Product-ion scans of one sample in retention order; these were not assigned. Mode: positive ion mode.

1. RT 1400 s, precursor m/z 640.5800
mz <- c(339.300, 340.303, 341.293, 604.589, 605.520, 622.583, 623.533)
h <- c(52, 85, 53, 4, 100, 10, 92)

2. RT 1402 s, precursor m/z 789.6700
mz <- c(184.000, 184.996, 185.978, 770.639, 771.619)
h <- c(100, 24, 8, 4, 20)

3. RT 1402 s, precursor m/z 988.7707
mz <- c(254.210, 280.255, 308.328, 404.318, 406.273, 530.574, 583.564, 609.617, 611.644, 625.599, 681.570, 706.518, 707.574, 709.581, 733.637, 890.831, 930.638, 953.758, 958.685, 960.107, 970.733, 971.714)
h <- c(6, 46, 100, 5, 12, 16, 22, 19, 21, 5, 26, 14, 21, 17, 7, 35, 8, 8, 6, 5, 19, 30)

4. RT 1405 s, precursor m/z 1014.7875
mz <- c(280.284, 308.275, 406.239, 465.471, 528.649, 591.899, 609.558, 635.597, 704.508, 707.456, 731.533, 732.505, 733.569, 734.676, 735.471, 750.713, 835.837, 916.789, 954.780, 958.506, 968.641, 996.746)
h <- c(6, 100, 5, 6, 5, 5, 24, 6, 7, 42, 6, 13, 21, 8, 14, 7, 8, 29, 10, 30, 5, 20)

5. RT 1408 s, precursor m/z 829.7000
mz <- c(183.943, 184.960, 185.970, 811.625)
h <- c(100, 29, 9, 31)

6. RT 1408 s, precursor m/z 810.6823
mz <- c(125.000, 146.982, 184.073, 185.077, 264.269, 626.584, 627.588, 750.576, 751.581, 810.679)
h <- c(3, 13, 100, 3, 9, 25, 63, 10, 32, 3)

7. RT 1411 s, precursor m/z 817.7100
mz <- c(184.012, 185.018, 186.013, 799.655)
h <- c(100, 27, 10, 13)

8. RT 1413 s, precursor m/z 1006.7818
mz <- c(282.225, 310.283, 627.463, 724.475, 725.414, 892.690, 948.273, 988.749, 989.538)
h <- c(100, 19, 20, 4, 9, 4, 5, 8, 3)

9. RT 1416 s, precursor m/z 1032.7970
mz <- c(92.010, 117.892, 159.903, 308.295, 362.905, 414.018, 518.844, 616.572, 627.537, 780.111, 881.847, 934.808, 955.262)
h <- c(5, 5, 5, 100, 6, 6, 6, 6, 9, 6, 7, 13, 6)

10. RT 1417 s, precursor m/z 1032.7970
mz <- c(282.313, 308.207, 310.214, 341.388, 406.207, 429.253, 627.535, 725.463, 750.492, 751.469, 934.855, 983.768, 999.721, 1001.671, 1003.410, 1015.962)
h <- c(11, 100, 14, 4, 17, 6, 28, 10, 5, 9, 18, 8, 16, 3, 6, 3)

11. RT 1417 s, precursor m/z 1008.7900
mz <- c(96.925, 124.987, 160.885, 164.836, 165.962, 167.194, 281.151, 301.993, 308.295, 318.686, 338.049, 344.151, 444.968, 537.008, 658.448, 741.136, 990.664)
h <- c(37, 44, 47, 52, 41, 42, 45, 44, 100, 44, 45, 45, 53, 57, 51, 46, 64)

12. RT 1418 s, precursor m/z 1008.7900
mz <- c(282.215, 283.288, 284.237, 308.246, 352.257, 406.311, 429.268, 603.646, 621.460, 628.622, 629.504, 727.487, 728.473, 755.514, 775.744, 894.685, 926.698, 948.686, 949.596, 973.512, 990.663, 991.662)
h <- c(48, 62, 26, 35, 11, 13, 18, 25, 23, 27, 22, 41, 12, 12, 12, 17, 12, 29, 21, 11, 98, 100)

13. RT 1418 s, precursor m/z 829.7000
mz <- c(184.006, 185.012, 186.113, 799.284, 810.642, 811.715)
h <- c(100, 28, 9, 4, 3, 35)

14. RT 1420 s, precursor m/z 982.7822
mz <- c(106.076, 128.010, 159.842, 237.901, 308.294, 419.418, 450.047, 450.676, 637.446, 785.980, 809.923, 831.419, 840.655, 941.751)
h <- c(22, 21, 18, 18, 100, 23, 22, 22, 22, 22, 23, 21, 25, 21)

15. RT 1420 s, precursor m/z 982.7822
mz <- c(282.172, 308.276, 310.234, 396.271, 406.125, 603.510, 640.775, 727.775, 731.349, 810.891, 837.696, 840.571, 884.741, 895.208, 900.555, 903.796, 922.640, 923.859, 924.611, 938.890, 964.523, 965.285)
h <- c(100, 15, 11, 4, 15, 17, 4, 5, 13, 4, 4, 6, 9, 4, 14, 4, 13, 6, 7, 6, 45, 6)

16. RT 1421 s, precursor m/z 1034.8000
mz <- c(282.207, 308.316, 309.292, 310.230, 597.665, 627.639, 628.563, 629.526, 726.617, 727.390, 730.657, 753.382, 885.222, 936.966, 975.709, 985.833, 989.681, 998.877, 1001.029, 1001.879, 1016.653, 1017.691)
h <- c(11, 100, 93, 25, 12, 21, 19, 28, 13, 12, 11, 11, 11, 25, 15, 33, 14, 12, 19, 47, 33, 35)

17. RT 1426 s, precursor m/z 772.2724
mz <- c(147.066, 149.045, 167.056, 207.032, 209.012, 221.085, 225.043, 239.095, 281.051, 295.103, 299.062, 355.070, 369.122)
h <- c(12, 43, 5, 18, 5, 100, 55, 32, 39, 25, 27, 11, 10)

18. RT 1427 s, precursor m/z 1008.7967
mz <- c(306.287, 308.252, 310.343, 390.056, 404.331, 406.248, 425.248, 603.557, 605.618, 727.622, 755.788, 824.777, 907.979, 910.921, 919.513, 946.224, 948.531, 949.652, 977.687, 979.246, 990.773, 991.777)
h <- c(13, 100, 9, 6, 8, 17, 4, 30, 8, 8, 5, 5, 3, 15, 3, 4, 3, 16, 4, 3, 19, 10)

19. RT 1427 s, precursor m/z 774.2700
mz <- c(147.066, 149.045, 151.042, 184.074, 207.032, 221.085, 222.085, 223.081, 225.043, 226.043, 227.039, 239.095, 240.095, 241.092, 281.051, 282.052, 283.049, 295.103, 297.100, 299.062, 300.062, 301.059)
h <- c(16, 52, 8, 16, 22, 100, 23, 26, 57, 12, 16, 30, 8, 9, 35, 11, 15, 16, 8, 22, 9, 10)

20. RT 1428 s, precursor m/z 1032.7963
mz <- c(282.335, 308.304, 426.340, 428.272, 429.315, 430.330, 431.315, 625.476, 626.570, 627.529, 653.567, 722.642, 723.497, 724.502, 725.593, 726.516, 727.635, 751.580, 983.834, 999.888, 1014.709, 1015.939)
h <- c(15, 28, 8, 51, 42, 26, 5, 6, 12, 23, 7, 7, 35, 75, 100, 7, 4, 5, 12, 23, 7, 5)

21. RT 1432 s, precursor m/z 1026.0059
mz <- c(583.506, 584.392, 662.827, 680.585, 681.480, 718.392, 743.415, 744.496, 770.384, 823.654, 841.579, 907.682, 935.565, 965.313, 965.943, 966.839, 967.761, 968.956, 996.113, 998.691, 1007.776, 1008.677)
h <- c(43, 31, 31, 19, 100, 38, 22, 37, 26, 20, 21, 22, 22, 26, 54, 23, 26, 23, 21, 19, 83, 18)

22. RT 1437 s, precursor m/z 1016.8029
mz <- c(282.197, 308.181, 310.254, 406.276, 558.574, 609.505, 611.473, 625.447, 637.509, 707.524, 709.447, 732.722, 733.519, 734.541, 735.441, 762.554, 918.830, 957.912, 986.020, 998.357, 999.053, 1016.799)
h <- c(47, 71, 100, 6, 4, 7, 12, 6, 15, 23, 13, 6, 22, 26, 41, 8, 11, 8, 4, 6, 11, 30)

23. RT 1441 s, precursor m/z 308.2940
mz <- c(98.032, 102.102, 120.954, 129.022, 140.108, 152.928, 171.076, 176.051, 194.007, 206.103, 210.154, 218.069, 221.253, 234.185, 245.845, 264.075, 266.207, 273.176, 276.090, 278.016, 290.211, 291.193)
h <- c(6, 9, 9, 100, 7, 7, 68, 87, 13, 13, 10, 98, 10, 6, 7, 13, 13, 8, 6, 7, 42, 11)

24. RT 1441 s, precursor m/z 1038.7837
mz <- c(428.206, 633.515, 729.519, 731.454, 757.493)
h <- c(29, 4, 13, 100, 6)

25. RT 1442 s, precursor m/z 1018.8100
mz <- c(283.118, 308.286, 309.346, 310.336, 311.284, 406.267, 416.261, 428.184, 612.563, 613.491, 625.603, 709.544, 710.380, 711.542, 723.341, 737.570, 920.938, 924.505, 930.757, 998.279, 1000.823, 1001.741)
h <- c(12, 100, 68, 53, 30, 14, 50, 26, 18, 32, 22, 60, 41, 37, 80, 13, 27, 12, 12, 17, 34, 25)

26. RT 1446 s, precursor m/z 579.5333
mz <- c(123.041, 125.157, 137.055, 151.053, 165.159, 221.239, 239.214, 249.303, 267.256, 295.355, 297.299, 323.353, 579.539)
h <- c(13, 4, 13, 9, 6, 8, 60, 11, 44, 2, 3, 4, 100)

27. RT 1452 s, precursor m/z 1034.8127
mz <- c(282.276, 310.264, 430.345, 572.226, 626.922, 627.607, 628.559, 724.657, 725.592, 727.503, 837.672, 975.729, 985.750, 1001.666, 1017.055, 1017.810)
h <- c(4, 100, 5, 3, 3, 8, 4, 7, 3, 4, 3, 6, 6, 14, 7, 4)

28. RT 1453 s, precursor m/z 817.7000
mz <- c(184.044, 185.031, 186.014, 799.687)
h <- c(100, 30, 11, 27)

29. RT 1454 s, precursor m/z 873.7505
mz <- c(535.236, 593.194, 594.307, 595.300, 596.558, 615.470, 635.411, 688.509, 721.962, 751.500, 773.679, 778.462, 813.812, 814.653, 815.675, 827.766, 837.810, 838.673, 854.357, 855.800, 856.742, 864.632)
h <- c(17, 35, 100, 51, 19, 25, 23, 15, 16, 15, 15, 15, 30, 50, 45, 29, 56, 35, 19, 93, 36, 39)

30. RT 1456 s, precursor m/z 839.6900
mz <- c(146.982, 654.615, 655.620, 656.623, 779.612, 780.615, 839.690)
h <- c(6, 8, 25, 68, 23, 100, 27)

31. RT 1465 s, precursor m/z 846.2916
mz <- c(147.066, 149.045, 167.056, 184.073, 207.032, 209.012, 221.084, 225.043, 239.095, 281.051, 285.010, 295.103, 299.062, 355.070, 369.122)
h <- c(12, 45, 5, 11, 21, 5, 100, 63, 28, 37, 4, 19, 27, 11, 6)

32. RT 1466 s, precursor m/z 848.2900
mz <- c(147.066, 149.045, 151.042, 167.056, 207.032, 221.084, 222.085, 223.081, 225.043, 226.044, 227.040, 239.095, 240.095, 241.091, 281.052, 282.052, 283.048, 295.103, 296.103, 299.062, 301.059, 355.070)
h <- c(19, 57, 8, 7, 25, 100, 24, 27, 70, 14, 16, 31, 8, 7, 35, 11, 12, 18, 7, 22, 12, 8)

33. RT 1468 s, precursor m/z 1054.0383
mz <- c(465.439, 493.324, 611.635, 655.533, 707.827, 708.656, 709.509, 710.654, 747.725, 758.541, 767.843, 773.480, 774.649, 822.818, 968.610, 991.543, 993.857, 994.718, 997.353, 1018.030, 1035.810, 1036.823)
h <- c(10, 15, 25, 10, 12, 36, 100, 16, 19, 11, 11, 12, 10, 10, 10, 10, 35, 12, 12, 12, 53, 20)

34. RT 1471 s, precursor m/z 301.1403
mz <- c(110.867, 121.110, 131.169, 147.186, 155.054, 169.100, 184.964, 195.093, 211.039, 212.094, 217.222, 241.164, 245.197, 255.133, 257.177, 259.132, 265.168, 266.153, 273.283, 283.119, 284.269, 301.143)
h <- c(6, 7, 13, 10, 4, 5, 4, 10, 18, 13, 7, 9, 35, 12, 20, 17, 9, 11, 7, 64, 16, 100)

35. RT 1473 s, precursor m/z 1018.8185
mz <- c(282.246, 308.365, 310.285, 428.260, 430.196, 611.469, 613.371, 670.767, 708.517, 709.464, 710.477, 711.634, 737.623, 752.635, 851.540, 999.691, 1000.867, 1002.656)
h <- c(21, 3, 100, 3, 4, 12, 3, 7, 4, 38, 10, 14, 6, 3, 5, 4, 8, 3)

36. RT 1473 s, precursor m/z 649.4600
mz <- c(347.198, 348.159, 349.181, 385.099, 386.262, 387.147, 441.243, 442.244, 443.243, 537.364, 592.349, 593.348, 631.535)
h <- c(6, 8, 5, 7, 11, 7, 30, 100, 85, 4, 13, 47, 15)

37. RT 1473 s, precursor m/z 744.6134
mz <- c(471.333, 473.346, 499.345, 501.369, 521.438)
h <- c(17, 12, 11, 8, 100)

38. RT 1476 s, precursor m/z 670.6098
mz <- c(652.536)
h <- c(100)

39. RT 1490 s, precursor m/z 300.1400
mz <- c(114.092, 119.025, 135.119, 151.087, 168.138, 181.193, 198.060, 209.188, 237.105, 239.941, 256.013, 265.297, 267.179, 282.210, 283.278)
h <- c(5, 5, 5, 5, 6, 4, 4, 18, 5, 17, 4, 9, 4, 48, 100)

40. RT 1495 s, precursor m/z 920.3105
mz <- c(147.066, 149.045, 167.056, 184.073, 207.032, 209.012, 221.085, 225.043, 239.095, 281.051, 285.010, 295.103, 299.062, 341.018, 355.070, 369.122)
h <- c(13, 43, 5, 4, 21, 6, 100, 65, 29, 43, 3, 20, 29, 4, 11, 7)

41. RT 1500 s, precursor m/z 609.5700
mz <- c(136.964, 137.994, 151.011, 152.083, 165.078, 166.179, 179.067, 180.133, 193.098, 249.157, 250.178, 267.172, 268.186, 269.198, 285.269, 286.272, 323.262, 324.236, 325.310, 326.252, 590.562, 591.630)
h <- c(19, 8, 13, 6, 7, 3, 7, 4, 5, 26, 20, 100, 99, 9, 3, 3, 4, 7, 6, 7, 7, 5)

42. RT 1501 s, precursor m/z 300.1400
mz <- c(93.091, 98.123, 123.035, 124.070, 163.157, 168.048, 170.996, 186.154, 203.058, 211.041, 212.097, 218.094, 223.183, 227.866, 236.301, 240.086, 241.054, 245.221, 254.232, 258.951, 282.130, 283.292)
h <- c(10, 10, 24, 7, 10, 11, 20, 5, 6, 38, 41, 15, 5, 17, 6, 16, 41, 36, 27, 17, 89, 100)

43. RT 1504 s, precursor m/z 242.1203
mz <- c(80.976, 88.109, 128.057, 130.156, 140.083, 142.093, 153.162, 169.043, 170.041, 176.036, 178.958, 181.959, 182.992, 184.041, 195.069, 196.247, 199.117, 199.897, 206.134, 214.204, 224.054, 225.183)
h <- c(3, 5, 7, 5, 7, 9, 5, 5, 5, 5, 4, 100, 13, 5, 5, 7, 9, 13, 5, 4, 57, 24)

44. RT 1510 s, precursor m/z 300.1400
mz <- c(81.005, 97.020, 100.064, 101.133, 108.890, 125.009, 158.965, 173.903, 207.094, 210.262, 224.973, 230.136, 239.999, 242.126, 243.237, 245.123, 258.264, 264.158, 265.084, 266.200, 282.034, 283.119)
h <- c(6, 7, 9, 5, 13, 11, 7, 10, 5, 13, 33, 11, 64, 20, 9, 11, 22, 8, 13, 9, 71, 100)

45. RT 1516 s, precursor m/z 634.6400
mz <- c(264.228, 265.228, 266.233, 282.216, 283.236, 284.220, 368.352, 369.335, 603.580, 604.574, 615.764, 616.575)
h <- c(31, 40, 24, 3, 4, 4, 4, 3, 3, 12, 24, 100)

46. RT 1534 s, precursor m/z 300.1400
mz <- c(108.125, 111.054, 151.017, 152.159, 156.078, 167.814, 182.233, 191.105, 199.066, 200.210, 220.906, 225.897, 227.146, 240.052, 242.278, 254.205, 258.089, 265.175, 268.122, 273.336, 282.138, 283.181)
h <- c(8, 6, 8, 11, 13, 8, 7, 9, 16, 45, 15, 19, 20, 82, 38, 20, 33, 21, 11, 9, 51, 100)

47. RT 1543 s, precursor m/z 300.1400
mz <- c(94.080, 118.097, 143.187, 159.080, 164.145, 179.836, 195.092, 209.186, 222.163, 226.119, 239.980, 245.129, 256.012, 259.055, 268.109, 282.229, 283.238, 284.028)
h <- c(5, 9, 6, 7, 4, 4, 12, 3, 11, 6, 3, 9, 12, 3, 13, 65, 100, 6)

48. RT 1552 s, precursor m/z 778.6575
mz <- c(576.430, 577.450, 731.524, 743.491, 760.765, 761.552)
h <- c(3, 6, 5, 100, 12, 18)

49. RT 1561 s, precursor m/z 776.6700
mz <- c(95.086, 97.101, 109.101, 123.117, 161.133, 162.136, 163.139, 239.237, 240.240, 479.406, 501.394, 502.398, 503.401, 522.523, 551.504, 552.507, 553.511, 575.506)
h <- c(3, 3, 5, 3, 52, 25, 5, 6, 4, 4, 17, 52, 56, 8, 15, 66, 100, 7)

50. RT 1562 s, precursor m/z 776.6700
mz <- c(501.400, 502.390, 503.378, 522.562, 551.523, 552.513, 553.480, 575.458, 577.567, 758.720)
h <- c(15, 43, 43, 4, 25, 90, 100, 13, 4, 6)

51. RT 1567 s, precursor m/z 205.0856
mz <- c(104.074, 105.012, 135.022, 148.919, 162.946, 163.945, 164.866, 187.129)
h <- c(11, 6, 4, 100, 6, 15, 4, 7)

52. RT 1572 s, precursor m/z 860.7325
mz <- c(95.085, 97.101, 109.101, 121.101, 123.117, 135.117, 137.132, 184.073, 217.194, 237.221, 311.258, 313.274, 549.487, 577.517, 782.571)
h <- c(5, 3, 4, 4, 4, 4, 4, 34, 3, 5, 3, 9, 100, 8, 4)

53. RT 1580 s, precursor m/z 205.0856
mz <- c(104.138, 105.048, 121.146, 145.013, 148.952, 163.948, 187.173)
h <- c(11, 8, 4, 3, 100, 7, 10)

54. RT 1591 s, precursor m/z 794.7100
mz <- c(493.392, 494.377, 495.370, 519.409, 520.395, 521.387, 522.401, 523.382, 547.444, 548.417, 549.420, 550.416, 551.418, 575.493, 576.450, 577.438, 604.464, 605.452, 776.603, 777.614)
h <- c(23, 56, 50, 11, 34, 64, 100, 99, 13, 40, 54, 36, 41, 5, 19, 26, 8, 13, 9, 41)

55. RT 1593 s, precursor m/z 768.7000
mz <- c(467.387, 468.366, 469.372, 493.395, 494.396, 495.382, 496.391, 497.405, 521.400, 522.418, 523.412, 524.446, 525.418, 549.460, 550.449, 551.434, 577.456, 578.491, 579.459, 750.693, 751.593)
h <- c(22, 54, 46, 36, 94, 100, 31, 25, 10, 35, 40, 12, 15, 7, 26, 35, 10, 48, 76, 7, 28)

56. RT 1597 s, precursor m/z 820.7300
mz <- c(519.447, 520.378, 521.357, 522.380, 523.367, 545.406, 546.369, 547.391, 548.381, 549.383, 550.488, 573.426, 574.409, 575.407, 576.433, 577.398, 601.554, 602.456, 603.414, 785.528, 802.610, 803.612)
h <- c(9, 24, 50, 77, 71, 10, 32, 59, 65, 69, 4, 10, 38, 55, 27, 34, 3, 11, 19, 16, 5, 100)

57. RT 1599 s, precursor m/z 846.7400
mz <- c(545.393, 546.426, 547.421, 548.421, 549.415, 573.481, 574.449, 575.439, 576.472, 577.453, 599.499, 600.501, 601.461, 602.498, 603.479, 811.590, 828.749, 829.657)
h <- c(3, 9, 22, 45, 43, 16, 53, 62, 3, 4, 3, 11, 15, 5, 6, 11, 6, 100)

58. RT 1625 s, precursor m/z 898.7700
mz <- c(287.260, 288.262, 313.290, 575.558, 576.552, 577.508, 578.534, 579.529, 598.477, 599.537, 600.527, 601.546, 623.502, 624.527, 625.510, 626.532, 627.597, 863.683, 880.764, 881.735)
h <- c(5, 4, 3, 30, 74, 70, 10, 8, 4, 9, 8, 9, 5, 15, 20, 3, 5, 8, 12, 100)

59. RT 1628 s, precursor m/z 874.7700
mz <- c(573.496, 574.484, 575.483, 576.496, 577.477, 601.514, 602.509, 603.497, 839.695, 856.823, 857.728)
h <- c(22, 64, 79, 52, 48, 19, 58, 65, 13, 17, 100)

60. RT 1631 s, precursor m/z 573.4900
mz <- c(121.008, 135.014, 137.086, 147.034, 149.104, 161.050, 163.072, 175.069, 177.109, 219.189, 237.172, 245.178, 263.182, 293.190, 311.244, 317.220, 319.239, 337.200, 481.369, 499.372, 517.478, 555.390)
h <- c(9, 19, 10, 10, 16, 10, 20, 18, 10, 16, 53, 28, 72, 10, 47, 13, 100, 26, 20, 54, 57, 17)

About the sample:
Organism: Homo sapiens
Acquired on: LTQ Velos ETD
Method: LC-MS/MS lipidomics, positive mode
Clinical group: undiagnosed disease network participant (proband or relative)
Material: blood plasma
Data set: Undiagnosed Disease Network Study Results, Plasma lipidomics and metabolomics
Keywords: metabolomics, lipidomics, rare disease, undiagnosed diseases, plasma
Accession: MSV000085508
